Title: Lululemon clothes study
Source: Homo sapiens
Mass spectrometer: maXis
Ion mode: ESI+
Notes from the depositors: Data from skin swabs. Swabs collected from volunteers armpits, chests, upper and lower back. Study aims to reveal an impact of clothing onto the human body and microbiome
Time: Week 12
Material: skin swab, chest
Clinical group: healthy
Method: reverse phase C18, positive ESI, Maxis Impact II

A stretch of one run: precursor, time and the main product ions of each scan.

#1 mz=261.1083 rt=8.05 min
231.0118 [12]
246.1065 [5]
261.1070 [100]

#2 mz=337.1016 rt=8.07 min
200.0214 [5]
222.8878 [7]
223.0900 [7]
296.2035 [9]
331.8865 [9]
335.1816 [6]
335.2654 [6]
337.1044 [100]

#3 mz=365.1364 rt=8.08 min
173.1565 [24]
184.1026 [22]
230.1890 [22]
257.2262 [24]
306.3376 [5]
307.1956 [14]
347.3357 [16]
365.1330 [100]

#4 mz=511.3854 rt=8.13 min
115.1129 [73]
117.0921 [98]
173.1535 [100]
174.1553 [15]
175.1334 [54]
231.1948 [21]
233.1748 [48]
249.2110 [22]
291.2178 [18]
429.2809 [16]

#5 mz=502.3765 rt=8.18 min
101.0973 [16]
115.1123 [65]
117.0910 [100]
118.0947 [16]
135.0991 [15]
173.1519 [56]
175.1315 [61]
233.1742 [24]
291.2149 [40]
309.2294 [15]

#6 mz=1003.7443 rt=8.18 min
115.1116 [42]
117.0912 [18]
173.1538 [100]
174.1551 [18]
191.1626 [13]
231.1962 [32]
249.2044 [19]
289.2394 [16]
307.2460 [14]
1003.7468 [18]

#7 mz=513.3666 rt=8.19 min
81.0310 [17]
115.1116 [59]
117.0917 [85]
173.1544 [100]
174.1551 [15]
175.1329 [57]
176.1374 [13]
214.1537 [14]
231.1955 [25]
233.1747 [34]

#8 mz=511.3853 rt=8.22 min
81.0307 [23]
115.0760 [15]
115.1120 [69]
117.0910 [68]
173.1533 [100]
175.1318 [49]
176.1328 [15]
231.1942 [22]
233.1750 [37]
291.2170 [17]

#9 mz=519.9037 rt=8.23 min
115.1124 [58]
117.0915 [39]
159.1313 [27]
173.1530 [100]
175.1321 [28]
214.1522 [44]
243.1854 [35]
301.2182 [25]
347.2915 [21]
482.3477 [23]

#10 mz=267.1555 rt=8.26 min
107.9629 [12]
175.0826 [21]
208.9109 [18]
228.2321 [16]
249.1439 [18]
249.1647 [35]
267.1552 [100]

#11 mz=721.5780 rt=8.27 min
101.0968 [16]
117.0980 [19]
145.1225 [100]
146.1240 [23]
217.1805 [23]
289.2408 [17]
389.2489 [28]
563.3708 [15]
621.4129 [18]
716.0851 [15]

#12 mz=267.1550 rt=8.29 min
250.1560 [9]
251.1839 [6]
267.1570 [100]
